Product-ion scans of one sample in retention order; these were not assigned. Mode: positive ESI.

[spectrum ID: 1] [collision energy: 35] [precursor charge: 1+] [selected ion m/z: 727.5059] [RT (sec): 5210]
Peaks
	433.3781=82
	457.4661=110
	469.4937=89
	485.3528=89
	487.5087=135
	515.4342=96
	543.4639=133
	557.5119=106
	559.4987=114
	571.4659=93
	572.5634=98
	573.5283=214
	574.6052=83
	581.6983=120
	583.5939=172
	584.6376=113
	585.5913=198
	586.5943=112
	599.4222=701
	600.5443=458
	601.5613=306
	602.5569=165
	613.5208=90
	615.5210=153
	628.5161=155
	629.5154=244
	643.5864=95
	670.8945=113
	671.6133=402
	672.6080=224
	681.6454=132
	682.5966=102
	699.6341=524
	700.6782=298
	709.5833=999
	710.6133=624
END

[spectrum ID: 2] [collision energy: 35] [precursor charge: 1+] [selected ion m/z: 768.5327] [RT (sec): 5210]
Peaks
	333.2905=84
	444.5294=91
	456.2371=93
	470.1172=97
	512.5486=143
	526.4643=191
	528.4026=91
	542.5858=102
	584.1021=137
	586.4160=168
	596.6773=81
	598.6187=89
	600.5892=115
	612.6265=115
	613.8590=99
	614.7018=99
	622.6062=115
	623.9216=104
	626.6320=187
	628.6004=85
	640.5015=999
	641.6231=173
	642.5877=264
	647.5571=164
	654.5771=150
	669.5396=117
	670.6250=155
	684.7596=88
	709.9075=84
	712.1154=183
	712.7401=586
	722.8480=83
	726.6309=133
	738.5759=136
	740.7146=677
	750.6437=798
END

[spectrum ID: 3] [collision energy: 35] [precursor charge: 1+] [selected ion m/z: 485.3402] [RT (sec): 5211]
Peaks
	217.0897=118
	231.1929=118
	233.0992=170
	243.1940=160
	245.1270=170
	247.1585=141
	257.1154=147
	259.2318=222
	261.2183=143
	271.1765=144
	273.2123=148
	301.2836=120
	331.2779=209
	341.3037=195
	343.3135=509
	344.3325=215
	345.3737=152
	355.3574=128
	357.3137=293
	358.3271=219
	359.2990=576
	360.3336=177
	369.3442=249
	373.3275=266
	386.2852=236
	387.3291=525
	388.3452=184
	401.4082=328
	402.3815=119
	429.4518=182
	430.4774=118
	439.4044=123
	457.4172=649
	458.5603=256
	467.3958=999
	468.4376=507
END

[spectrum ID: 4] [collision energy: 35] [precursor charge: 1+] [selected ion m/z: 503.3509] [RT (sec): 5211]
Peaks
	219.1268=52
	221.1454=50
	231.0391=57
	233.1751=77
	235.2254=49
	259.0887=89
	287.2596=62
	299.2661=150
	323.2280=48
	333.3792=54
	335.1516=74
	343.3537=118
	349.3615=50
	355.3426=55
	356.8074=48
	358.4185=58
	359.4000=85
	375.2752=110
	377.3315=100
	391.2700=68
	397.2029=54
	403.4430=55
	404.3997=81
	405.4258=51
	415.4459=51
	417.3953=82
	418.2715=66
	443.3479=48
	447.5285=72
	457.4630=107
	467.4420=50
	471.3972=50
	473.4388=54
	475.4945=219
	484.5168=58
	485.4441=999
END

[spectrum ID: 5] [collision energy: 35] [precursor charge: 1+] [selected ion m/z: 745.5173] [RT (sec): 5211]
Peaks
	321.2008=73
	363.3352=78
	403.1325=70
	408.1963=70
	449.2900=137
	450.3418=206
	457.3633=76
	467.3959=96
	468.3937=179
	483.2303=70
	517.5432=63
	518.3545=79
	549.4535=107
	563.2293=120
	583.5076=71
	585.3979=154
	587.7078=67
	591.2352=85
	599.4097=126
	601.6158=104
	616.8466=150
	617.5815=133
	618.5040=85
	619.6661=122
	630.8113=77
	646.7219=98
	660.7701=65
	661.5952=67
	683.8513=79
	687.4005=104
	699.7926=157
	709.7757=199
	717.3790=220
	726.5798=136
	727.7448=999
	728.7917=115
END

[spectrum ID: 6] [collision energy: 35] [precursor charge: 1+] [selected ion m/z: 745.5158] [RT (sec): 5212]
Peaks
	305.1466=68
	347.2452=61
	377.4424=68
	394.4538=56
	431.4000=60
	449.4730=76
	450.3211=130
	451.3362=55
	457.2752=64
	489.1593=70
	500.4078=69
	547.5474=57
	561.8243=57
	585.6277=97
	587.6578=63
	599.1694=67
	599.8215=58
	601.5817=129
	603.5764=143
	615.6628=69
	617.5346=156
	619.4419=68
	631.6276=63
	633.7770=67
	647.5953=77
	662.9872=64
	671.7272=56
	681.6578=89
	688.5464=65
	689.7443=168
	699.7011=71
	703.8360=56
	709.6343=131
	716.7602=113
	717.7411=244
	727.6724=999
END

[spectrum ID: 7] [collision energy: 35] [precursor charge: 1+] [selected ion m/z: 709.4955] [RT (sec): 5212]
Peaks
	443.4465=120
	457.4960=118
	469.4109=234
	471.4632=143
	483.3680=168
	485.4849=149
	496.8765=112
	497.5602=118
	511.5658=225
	525.4014=150
	539.5534=124
	541.5676=163
	543.5807=142
	553.4589=131
	555.5834=237
	565.4883=165
	567.5204=258
	569.5294=246
	581.5159=783
	582.6420=317
	583.5701=576
	585.5042=125
	595.5585=146
	596.5646=130
	597.5206=301
	609.5154=126
	610.5248=443
	611.5464=512
	624.6298=149
	625.5687=231
	652.8821=133
	653.6198=543
	663.5903=134
	680.8116=173
	681.7574=896
	691.6306=999
END

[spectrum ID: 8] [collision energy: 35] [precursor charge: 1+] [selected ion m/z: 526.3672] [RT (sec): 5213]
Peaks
	296.2611=98
	300.1021=73
	343.3194=66
	344.3629=64
	356.3400=78
	357.2220=89
	358.2913=77
	370.3447=70
	372.3548=349
	380.4285=82
	382.3826=100
	384.3297=224
	398.3041=688
	399.3546=80
	400.3734=248
	410.3958=104
	412.3922=274
	414.4030=75
	426.4300=98
	427.3765=193
	428.4460=150
	440.4613=66
	441.4133=122
	442.4437=106
	454.6512=82
	467.4135=188
	470.4225=870
	480.5256=134
	482.4405=65
	484.5302=218
	485.4852=99
	492.2310=166
	496.4008=104
	498.4808=479
	508.4615=999
	509.4499=109
END

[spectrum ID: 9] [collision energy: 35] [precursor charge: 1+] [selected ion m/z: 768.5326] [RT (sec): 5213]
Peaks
	486.4738=116
	500.4737=115
	512.5546=149
	526.5664=118
	572.5703=118
	584.5817=137
	596.2889=110
	598.5650=135
	600.6296=119
	612.6618=149
	614.6046=210
	623.5344=159
	624.4680=122
	626.5594=251
	627.6354=218
	639.8146=141
	640.5467=971
	641.5391=727
	642.5708=389
	643.4648=120
	654.6500=131
	669.5980=176
	670.5809=220
	671.7413=112
	684.6947=151
	709.6937=163
	710.6599=146
	712.6372=649
	713.7132=452
	722.6481=177
	727.6722=238
	740.1393=269
	740.8570=524
	741.8618=299
	750.7062=999
	751.6655=703
END

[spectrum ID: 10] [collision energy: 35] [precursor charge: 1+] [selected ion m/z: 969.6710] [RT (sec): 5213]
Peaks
	533.5163=68
	601.0924=70
	643.5858=65
	673.6536=65
	675.6198=81
	685.5352=93
	739.6153=88
	743.5902=69
	755.6238=90
	767.6884=66
	771.5845=81
	781.6827=66
	783.7515=70
	785.7005=121
	787.4254=77
	795.8762=81
	797.7070=92
	799.7495=78
	801.6545=77
	811.6019=76
	813.6743=114
	815.6841=178
	823.6945=116
	825.6896=169
	827.7072=135
	841.6555=671
	843.6954=196
	871.6251=92
	895.7733=94
	912.9564=85
	913.7364=614
	923.8524=141
	933.8246=123
	939.8536=68
	941.7333=388
	951.8057=999
END

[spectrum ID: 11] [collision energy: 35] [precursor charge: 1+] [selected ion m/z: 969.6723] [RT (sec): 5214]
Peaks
	587.5322=56
	615.4958=58
	619.3929=51
	669.4326=61
	711.4386=71
	713.6538=88
	717.6367=58
	722.0150=53
	725.7440=54
	727.7005=52
	743.5569=81
	771.7280=84
	773.7824=56
	785.7173=52
	797.6604=54
	799.6778=60
	815.7171=148
	823.6845=136
	825.8002=95
	827.7843=74
	829.7968=56
	841.6989=610
	842.8666=64
	843.7968=180
	857.5841=66
	870.7053=93
	871.6962=69
	895.8029=67
	913.8653=611
	923.8723=145
	925.7327=72
	927.7894=61
	933.7945=59
	941.7703=394
	951.1170=115
	951.7634=999
END

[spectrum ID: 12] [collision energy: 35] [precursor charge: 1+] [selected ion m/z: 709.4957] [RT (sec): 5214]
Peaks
	443.3975=129
	455.3974=150
	469.4185=141
	471.5091=145
	482.2830=110
	483.4180=186
	485.4507=145
	497.4870=119
	499.4062=110
	511.4736=121
	513.5430=114
	525.4434=150
	527.5275=119
	539.4976=181
	541.4538=138
	553.5508=177
	555.5477=330
	565.5410=169
	567.5278=428
	569.5339=275
	579.6334=111
	581.5440=819
	582.4846=204
	583.5179=720
	595.5074=129
	597.4743=227
	610.7054=383
	611.6106=409
	624.6032=154
	625.5870=120
	653.5880=480
	663.4147=179
	667.5807=137
	679.5671=123
	681.6234=999
	691.5994=968
END

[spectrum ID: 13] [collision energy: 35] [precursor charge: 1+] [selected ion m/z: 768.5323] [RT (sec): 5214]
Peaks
	486.5305=88
	512.5603=100
	526.6886=85
	542.4614=101
	570.5047=109
	584.5496=101
	596.5474=83
	598.5112=85
	599.5898=100
	612.5858=88
	613.6696=86
	614.5638=179
	615.6323=130
	622.5936=111
	623.5643=84
	624.5856=118
	625.5642=88
	626.5980=161
	640.5004=999
	641.5729=419
	642.5897=232
	643.6203=87
	656.5624=94
	669.5919=127
	670.5333=120
	709.4276=201
	711.8661=87
	712.7032=548
	713.6712=298
	726.7401=100
	727.5960=223
	738.6171=94
	740.7723=469
	741.7732=214
	750.6526=790
	751.6949=500
END

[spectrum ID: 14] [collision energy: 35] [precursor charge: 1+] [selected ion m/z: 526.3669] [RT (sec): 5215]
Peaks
	296.2084=80
	300.2157=75
	344.2946=84
	356.2798=105
	357.2890=103
	370.3174=121
	371.4589=87
	372.3654=407
	380.2850=85
	382.4062=92
	384.3915=196
	385.3521=70
	386.4262=85
	398.3766=714
	399.3743=150
	400.3893=263
	410.3295=99
	412.4468=296
	414.3940=72
	426.3975=105
	427.4203=205
	428.4438=204
	440.3826=86
	441.4180=81
	442.3183=69
	466.9053=84
	470.4335=999
	480.5109=134
	484.4819=196
	485.4357=121
	491.7759=79
	492.4188=87
	496.4594=105
	498.5078=637
	508.4839=915
	509.4222=101
END

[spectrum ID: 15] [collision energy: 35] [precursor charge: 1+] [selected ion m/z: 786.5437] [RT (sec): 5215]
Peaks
	464.3012=40
	484.2268=47
	518.5291=54
	542.4811=59
	544.6017=43
	546.4984=55
	547.5471=43
	568.6254=40
	587.3019=39
	602.6693=40
	607.6097=50
	618.6098=49
	621.7481=41
	627.2799=48
	628.7813=51
	630.6992=51
	640.6152=120
	642.6660=66
	644.6545=76
	658.5087=314
	659.5632=92
	670.7672=42
	687.5361=158
	688.5352=63
	698.1285=48
	712.7161=68
	714.5898=40
	715.6669=42
	729.6357=73
	730.7339=126
	740.9005=51
	743.0303=63
	750.5797=64
	758.1553=126
	758.9290=137
	768.6133=999
END

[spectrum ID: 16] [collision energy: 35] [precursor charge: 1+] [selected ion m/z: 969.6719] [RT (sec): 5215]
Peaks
	559.6000=62
	617.6075=66
	685.5715=73
	687.6500=66
	701.7537=64
	713.6710=89
	729.6381=65
	757.7504=65
	785.6027=116
	795.6968=66
	797.7004=76
	799.6997=71
	809.9023=68
	813.6627=85
	815.6516=132
	823.7881=179
	825.6979=133
	827.0262=69
	827.8807=66
	840.9538=85
	841.6663=552
	842.7388=233
	843.6902=151
	857.6840=64
	871.7665=70
	885.7411=75
	895.8019=139
	913.7217=710
	914.7455=195
	923.7690=113
	933.7224=140
	941.2356=88
	941.8647=224
	942.7967=131
	951.7139=999
	952.7774=362
END

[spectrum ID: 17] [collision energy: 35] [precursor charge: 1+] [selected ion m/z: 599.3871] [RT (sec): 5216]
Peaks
	329.2206=88
	331.2988=117
	345.2659=109
	355.2493=97
	361.3265=91
	373.2523=142
	387.1166=88
	401.3353=105
	415.4324=134
	417.4058=125
	431.3708=136
	441.3129=110
	443.3580=136
	445.3663=202
	455.4420=148
	457.3560=197
	459.4084=148
	471.2542=570
	472.3675=123
	473.3719=322
	482.4043=111
	483.3890=135
	486.4372=92
	487.3512=173
	500.4294=224
	501.4023=283
	514.4638=92
	515.4324=136
	542.7729=117
	543.5039=283
	553.6074=122
	557.4339=101
	569.6168=93
	570.6519=101
	571.5609=705
	581.4835=999
END

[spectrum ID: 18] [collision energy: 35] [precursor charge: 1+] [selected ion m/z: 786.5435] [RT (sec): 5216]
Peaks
	373.2159=56
	486.2850=59
	502.5405=56
	518.5363=59
	547.2618=54
	548.4560=54
	584.5889=61
	598.3532=56
	600.6332=51
	602.6674=53
	612.6406=60
	620.7254=59
	622.4670=89
	630.6673=65
	632.6850=61
	640.5317=200
	642.5632=89
	644.5507=79
	658.5093=427
	659.4335=51
	660.5984=91
	687.5783=56
	688.5855=57
	700.6544=55
	712.8246=104
	714.6575=64
	726.7354=60
	730.7062=267
	740.1447=58
	740.9265=116
	744.6186=70
	750.5826=106
	756.7548=80
	758.7383=269
	768.1208=316
	768.7321=999
END

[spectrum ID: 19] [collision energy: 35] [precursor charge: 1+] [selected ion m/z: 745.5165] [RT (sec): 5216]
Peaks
	345.2664=104
	381.3458=93
	403.3369=92
	451.3099=110
	473.1346=102
	487.4729=101
	503.5695=91
	563.1031=106
	565.5814=118
	567.4804=90
	586.6747=103
	591.5697=89
	592.6730=92
	599.5359=158
	600.6769=157
	601.7198=116
	603.6337=148
	613.4261=95
	617.3940=362
	618.5256=353
	619.6914=182
	647.5383=89
	671.8117=99
	689.6554=142
	690.5738=105
	699.6729=162
	700.8196=196
	702.3426=136
	709.5430=203
	710.4525=107
	717.0145=97
	717.7482=197
	718.6940=181
	720.0202=93
	727.6677=999
	728.6446=906
END

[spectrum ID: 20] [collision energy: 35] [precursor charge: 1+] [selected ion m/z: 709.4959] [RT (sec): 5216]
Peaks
	455.4208=162
	457.4281=144
	469.3677=158
	471.3950=144
	483.4122=212
	485.5015=135
	497.4057=155
	511.5393=190
	525.4363=144
	541.4843=140
	553.4813=169
	555.4789=250
	565.6068=161
	567.4965=340
	568.5350=224
	569.5546=255
	581.5717=633
	582.5526=376
	583.5484=590
	584.5146=196
	595.5031=148
	596.5673=144
	597.5484=348
	610.5711=399
	611.5223=584
	612.6022=181
	624.6009=136
	625.6544=213
	653.5982=566
	654.5915=277
	679.6229=138
	680.7012=218
	681.6811=999
	682.7465=291
	691.6034=859
	692.6330=335
END

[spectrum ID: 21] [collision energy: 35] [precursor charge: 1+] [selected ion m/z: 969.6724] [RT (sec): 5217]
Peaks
	531.5016=72
	561.1493=81
	659.6977=75
	685.6597=70
	697.6743=82
	699.7189=77
	713.6974=81
	725.6147=70
	759.6493=76
	799.8608=78
	813.7654=75
	815.6104=146
	823.6877=204
	825.7239=124
	826.8227=69
	827.7486=97
	828.8057=83
	830.7930=71
	841.7032=762
	842.6603=270
	843.6982=200
	844.7842=75
	857.7216=97
	858.7211=69
	895.7306=176
	913.1625=102
	913.7876=496
	914.7354=278
	923.7289=134
	924.8488=74
	933.8155=140
	941.2580=120
	941.9322=270
	942.8877=152
	951.7968=999
	952.7513=314
END

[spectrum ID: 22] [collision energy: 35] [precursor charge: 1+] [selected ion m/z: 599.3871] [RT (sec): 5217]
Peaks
	305.2352=120
	317.2657=109
	331.2132=105
	345.2404=126
	355.2952=120
	359.3846=97
	373.2574=98
	415.4523=103
	429.3019=123
	431.3436=177
	433.4608=98
	441.4995=102
	443.4439=133
	445.3693=181
	455.5050=156
	457.4898=264
	459.3716=147
	469.3740=101
	471.4694=461
	472.4984=179
	473.3768=316
	482.3848=102
	483.4885=111
	486.3900=105
	487.4267=268
	499.5168=112
	500.3455=258
	501.4501=310
	514.3720=162
	515.4333=178
	543.4675=375
	553.6277=162
	569.5265=113
	570.8885=132
	571.6057=677
	581.4567=999
END

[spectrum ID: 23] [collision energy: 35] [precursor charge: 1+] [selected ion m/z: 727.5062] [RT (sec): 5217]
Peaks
	444.4662=69
	484.4281=69
	502.4330=70
	530.5234=97
	544.5786=97
	546.5098=70
	556.5947=84
	558.5433=80
	560.5305=79
	572.5557=107
	574.6026=130
	582.6329=79
	583.5521=83
	584.5695=137
	585.6353=81
	586.5834=153
	587.7015=71
	598.6938=75
	599.7545=174
	600.5490=539
	601.5748=144
	602.5927=273
	616.5685=124
	629.5021=117
	630.5327=168
	644.6170=75
	671.7645=93
	672.6127=460
	673.6562=75
	682.6890=154
	692.6800=92
	700.0216=87
	700.6786=435
	701.7159=79
	710.6516=999
	711.6003=173
END

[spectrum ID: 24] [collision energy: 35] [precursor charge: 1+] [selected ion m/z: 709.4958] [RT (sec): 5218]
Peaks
	455.3956=141
	457.3857=140
	469.4133=194
	483.3996=240
	485.4330=172
	511.3958=207
	541.4753=139
	553.5363=163
	554.4318=154
	555.5436=281
	556.4874=138
	565.5008=163
	567.5062=402
	568.5956=190
	569.5647=225
	570.6295=166
	580.8301=152
	581.5665=747
	582.5038=594
	583.5264=543
	584.5090=287
	596.5612=167
	597.5214=294
	609.9875=241
	610.7178=406
	611.5790=437
	612.5742=159
	624.5653=161
	625.5782=252
	653.6194=578
	654.5771=357
	680.7406=209
	681.6677=888
	682.6546=443
	691.6204=999
	692.6216=552
END

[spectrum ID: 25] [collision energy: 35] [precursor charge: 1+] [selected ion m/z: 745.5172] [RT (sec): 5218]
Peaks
	331.2016=65
	435.6906=71
	451.3676=77
	465.8094=65
	475.3669=78
	485.2983=61
	501.5530=70
	559.4421=70
	563.5311=68
	573.6481=85
	587.5784=64
	599.5778=165
	600.4352=75
	601.8113=102
	602.6851=87
	603.4483=142
	611.5432=92
	617.4261=356
	618.4131=145
	619.4867=97
	633.5536=86
	671.6729=76
	688.6818=63
	689.6141=129
	690.5092=100
	695.9444=70
	697.1861=89
	698.2888=72
	700.3180=66
	701.7967=91
	709.7543=162
	717.5110=136
	718.6292=106
	720.3183=64
	727.6349=999
	728.6885=460
END

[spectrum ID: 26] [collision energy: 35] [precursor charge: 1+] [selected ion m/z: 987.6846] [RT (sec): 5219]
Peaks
	437.4429=52
	457.1155=61
	531.5042=53
	537.5044=54
	545.4315=66
	569.5378=51
	577.6805=56
	587.5308=60
	653.1180=50
	673.7079=59
	685.8063=90
	687.6650=96
	705.5476=62
	711.5400=53
	713.7119=50
	719.4226=51
	767.6057=61
	785.8054=76
	801.6948=87
	813.9747=50
	815.8068=57
	817.8026=68
	823.7413=55
	827.7540=65
	841.7161=178
	843.6718=82
	845.7271=65
	859.6394=370
	861.5054=67
	889.7522=72
	913.7069=74
	931.6664=323
	941.7324=94
	951.8605=187
	959.8135=87
	969.8037=999
END

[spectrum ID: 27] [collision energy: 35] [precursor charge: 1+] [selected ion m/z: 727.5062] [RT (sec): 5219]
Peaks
	474.4268=78
	484.5102=71
	502.4675=80
	516.5096=67
	530.5018=73
	544.5583=67
	560.5164=73
	572.5287=81
	573.4948=78
	574.4933=135
	582.6027=104
	584.5645=140
	585.6214=78
	586.5665=151
	587.5887=68
	588.5488=71
	599.7086=142
	600.5439=544
	601.5117=156
	602.5610=270
	603.5930=69
	616.5286=96
	629.4674=170
	630.4938=139
	644.5820=70
	671.7855=80
	672.6484=428
	673.6303=85
	682.6453=145
	692.6220=69
	698.6302=65
	699.8175=94
	700.6529=427
	701.6985=100
	710.5738=999
	711.6182=170
END

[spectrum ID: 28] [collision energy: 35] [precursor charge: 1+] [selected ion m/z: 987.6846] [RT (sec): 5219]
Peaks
	405.3879=53
	477.3404=55
	559.3893=54
	615.5410=51
	645.5570=48
	669.6571=61
	687.8860=50
	688.6072=48
	689.6049=54
	691.8431=52
	699.5908=52
	701.5762=56
	712.6050=52
	713.7226=76
	715.6267=64
	743.6749=61
	824.7642=48
	833.7634=67
	841.6613=138
	842.6213=122
	843.6793=50
	859.6274=398
	860.6027=181
	861.7432=68
	913.7247=128
	914.8303=72
	931.6256=278
	932.6494=105
	941.8838=59
	942.8179=57
	951.8457=215
	952.8506=55
	959.8326=132
	960.9524=58
	969.7014=999
	970.8732=513
END

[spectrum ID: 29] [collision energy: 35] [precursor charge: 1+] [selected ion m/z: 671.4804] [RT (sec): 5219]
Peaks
	417.5097=117
	431.3987=171
	433.2905=124
	445.4290=206
	459.3738=136
	461.3629=128
	473.4071=211
	487.5006=210
	501.6562=146
	505.5815=112
	515.3829=259
	517.5453=154
	527.5825=154
	529.3888=366
	531.5815=287
	543.5154=395
	544.5349=160
	545.5550=503
	547.5169=114
	557.8867=129
	558.6734=149
	559.6367=159
	571.3682=227
	572.3973=400
	573.5638=805
	586.4870=242
	587.5428=416
	614.5467=124
	615.4844=257
	625.4089=170
	627.5974=168
	629.6043=138
	642.7939=122
	643.7134=855
	652.5747=125
	653.6248=999
END

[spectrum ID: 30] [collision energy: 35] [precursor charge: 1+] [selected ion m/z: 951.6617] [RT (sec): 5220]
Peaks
	471.4268=88
	541.4131=86
	581.4341=83
	613.2622=107
	641.6819=85
	669.4634=89
	671.5846=93
	695.6672=106
	697.6675=102
	711.6463=103
	725.7055=105
	739.5422=104
	753.5999=121
	767.8297=132
	769.7245=154
	781.6197=89
	795.6525=141
	797.0670=133
	797.7697=279
	807.7213=157
	809.6113=265
	811.7921=88
	821.7116=87
	823.6239=850
	824.7403=174
	825.7342=385
	837.7507=88
	839.6296=179
	852.6656=143
	853.7151=171
	867.7763=99
	895.1036=142
	895.8169=668
	905.7540=93
	923.7104=875
	933.7584=999
END

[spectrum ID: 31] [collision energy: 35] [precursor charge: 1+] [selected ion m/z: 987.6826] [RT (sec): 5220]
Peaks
	375.9778=54
	461.1357=51
	543.5123=48
	557.5209=88
	567.5671=48
	601.3217=53
	607.2758=51
	613.5718=51
	617.4702=53
	653.3922=53
	672.5560=54
	685.4974=86
	715.6622=54
	721.6295=47
	727.6058=51
	731.5450=50
	753.6884=47
	759.8517=49
	775.5640=47
	803.8240=57
	813.8002=48
	823.5405=65
	831.8899=58
	841.7424=190
	843.5781=70
	859.7124=343
	861.6830=64
	913.6162=111
	923.7170=51
	931.7415=227
	933.8868=47
	941.8080=109
	951.9490=142
	957.5822=53
	959.8308=100
	969.7386=999
END

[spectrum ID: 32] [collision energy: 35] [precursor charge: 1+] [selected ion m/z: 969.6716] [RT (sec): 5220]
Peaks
	671.6939=53
	688.5848=52
	714.8036=55
	716.6432=54
	726.5372=53
	743.6692=51
	772.6734=52
	786.6823=103
	788.6647=57
	800.7482=66
	801.9954=61
	814.1341=77
	814.9283=63
	815.8348=50
	816.6885=139
	818.3868=61
	824.6335=146
	826.8111=99
	828.7213=96
	842.0574=174
	842.7504=506
	843.7178=149
	844.7047=184
	858.7020=55
	871.6971=57
	872.7386=80
	886.9140=63
	896.7679=129
	914.6175=592
	915.7901=126
	924.6797=125
	926.8491=52
	934.7281=82
	942.8174=257
	952.7621=999
	953.7774=179
END

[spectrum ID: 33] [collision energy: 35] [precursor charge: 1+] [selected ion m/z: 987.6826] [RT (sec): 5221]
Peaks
	533.4333=45
	561.4310=47
	617.5680=45
	645.5358=50
	671.6478=54
	681.6890=47
	699.5415=45
	715.6823=48
	731.6908=46
	744.7597=49
	785.7480=60
	803.4740=60
	813.6730=58
	815.5972=61
	817.9670=50
	823.6166=46
	825.6362=78
	833.6714=107
	841.6166=172
	842.5765=68
	843.6146=60
	859.5957=356
	860.6700=118
	861.7373=46
	913.8234=103
	914.7660=75
	923.8876=77
	931.1554=56
	931.8127=286
	932.8036=103
	941.8491=106
	951.7656=110
	959.7512=109
	960.8118=53
	969.7095=999
	970.8699=330
END

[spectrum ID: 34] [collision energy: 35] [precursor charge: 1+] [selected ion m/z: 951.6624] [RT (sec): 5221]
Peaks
	641.5431=97
	661.6721=90
	669.4836=128
	695.5879=118
	697.6698=122
	725.0022=98
	725.8080=153
	753.5391=105
	767.6227=173
	769.7515=92
	781.5479=142
	783.7950=104
	795.7233=196
	797.6983=330
	807.7582=97
	809.7198=239
	811.7385=123
	823.0302=124
	823.6870=994
	824.6891=178
	825.7391=296
	837.5928=145
	839.6571=141
	852.0308=90
	852.7845=215
	853.7287=203
	867.7359=117
	877.6729=116
	879.5455=92
	895.2358=266
	895.8434=660
	905.9124=158
	921.8083=97
	923.2855=135
	923.9238=769
	933.7219=999
END

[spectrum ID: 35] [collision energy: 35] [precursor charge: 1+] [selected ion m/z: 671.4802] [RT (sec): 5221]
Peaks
	305.3326=99
	417.4397=107
	431.4443=121
	445.3096=153
	447.4996=156
	459.4854=122
	473.2771=142
	475.4753=98
	503.4929=116
	517.4880=189
	519.5067=132
	527.5424=147
	529.5256=387
	531.5361=180
	543.5227=512
	544.6912=227
	545.5569=421
	554.6352=119
	555.6577=160
	557.4803=101
	558.4691=112
	559.4826=295
	571.4372=215
	572.4927=414
	573.4984=923
	585.5536=129
	586.6795=211
	587.6727=260
	601.6230=110
	614.5797=141
	615.5570=350
	625.4637=163
	628.5195=99
	629.7344=99
	643.6367=679
	653.6465=999
END

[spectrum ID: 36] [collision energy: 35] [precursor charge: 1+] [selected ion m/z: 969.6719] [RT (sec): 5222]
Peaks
	586.5441=52
	658.5969=50
	698.7176=49
	714.6610=80
	716.5485=49
	772.8000=68
	786.7372=76
	788.5176=81
	798.6751=102
	814.8997=64
	815.7402=55
	816.7098=132
	824.7056=162
	826.7720=77
	828.6572=63
	830.6533=49
	841.7982=159
	842.6397=488
	843.6938=139
	844.8437=130
	858.7280=55
	871.8268=83
	872.7880=57
	886.7651=50
	896.7216=122
	913.2445=71
	914.7475=617
	915.8795=107
	924.7664=110
	926.0580=50
	934.8073=95
	942.0694=62
	942.8488=243
	943.9114=93
	952.7717=999
	953.9376=198
END

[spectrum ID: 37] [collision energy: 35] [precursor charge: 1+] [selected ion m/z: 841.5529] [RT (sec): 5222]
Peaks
	393.9854=69
	499.5128=84
	557.3604=84
	561.4950=88
	575.5497=73
	587.5246=90
	615.5014=109
	647.6360=72
	657.6924=99
	669.5200=89
	671.6059=81
	685.6562=133
	687.5716=181
	695.6203=135
	697.7061=79
	699.7173=169
	701.7317=104
	711.2751=100
	713.6011=513
	714.6086=105
	715.5356=166
	728.8550=73
	729.7076=112
	742.6513=140
	757.5729=94
	767.6920=74
	784.9432=163
	785.7480=521
	793.3835=83
	795.6191=144
	797.8938=71
	799.5268=99
	805.7839=88
	813.0410=114
	813.7831=604
	823.7532=999
END

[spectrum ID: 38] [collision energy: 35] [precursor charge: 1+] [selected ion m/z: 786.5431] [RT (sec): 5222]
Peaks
	406.3658=68
	511.5305=74
	517.4747=75
	558.5739=68
	586.6740=67
	600.5416=104
	603.5806=80
	615.7190=69
	617.7063=90
	631.5735=81
	632.6234=76
	641.5921=78
	642.5982=77
	643.5749=86
	644.5986=76
	658.6691=179
	659.5670=299
	660.7368=93
	674.6945=70
	675.6496=144
	688.5914=107
	689.5087=73
	713.4047=73
	727.9054=103
	730.7491=191
	731.6939=532
	735.3630=70
	740.6738=112
	741.6871=76
	744.0042=80
	744.8465=76
	750.1668=75
	758.7977=154
	759.7193=341
	768.6035=598
	769.7191=999
END

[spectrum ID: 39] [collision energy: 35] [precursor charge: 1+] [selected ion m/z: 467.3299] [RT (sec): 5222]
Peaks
	229.1841=145
	241.2019=179
	243.2021=232
	253.1052=147
	255.2028=185
	257.1863=310
	259.1490=125
	269.0355=189
	271.1953=300
	283.2108=199
	285.1301=157
	297.2661=120
	301.2869=148
	313.2455=166
	325.2918=263
	327.3320=215
	339.2704=251
	340.3872=152
	341.3181=621
	343.4018=141
	351.4118=127
	353.3601=161
	354.3624=131
	355.2816=455
	365.3758=123
	367.3729=135
	368.3621=516
	369.3090=999
	382.2635=324
	383.3547=669
	396.3293=129
	397.3419=290
	411.4323=148
	425.4599=167
	439.4687=763
	449.3664=659
END

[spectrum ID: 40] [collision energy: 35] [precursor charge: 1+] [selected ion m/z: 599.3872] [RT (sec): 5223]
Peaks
	343.2527=146
	387.3790=142
	389.4222=165
	415.2989=174
	416.4691=124
	417.3216=122
	433.4785=157
	443.5036=180
	445.3734=231
	446.3927=132
	453.3991=138
	455.4385=170
	457.3658=309
	458.5305=213
	459.4166=230
	471.3749=497
	472.4159=377
	473.4214=414
	474.4626=179
	483.4400=177
	486.5774=143
	487.4270=211
	499.8296=139
	500.4855=334
	501.4545=458
	502.4063=171
	515.4177=187
	543.5228=384
	544.4124=213
	553.4372=126
	557.7505=152
	570.7292=148
	571.5566=793
	572.5606=337
	581.5341=999
	582.6598=480
END

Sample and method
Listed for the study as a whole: Petroselinum crispum, blank sample
Instrument: LTQ-FT (Thermo Fisher Scientific)
Sample: treatment: cultivation shelf grown; cultivar: Paramount; organism: Petroselinum crispum; tissue: root
Data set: LC-MS analysis of parsley
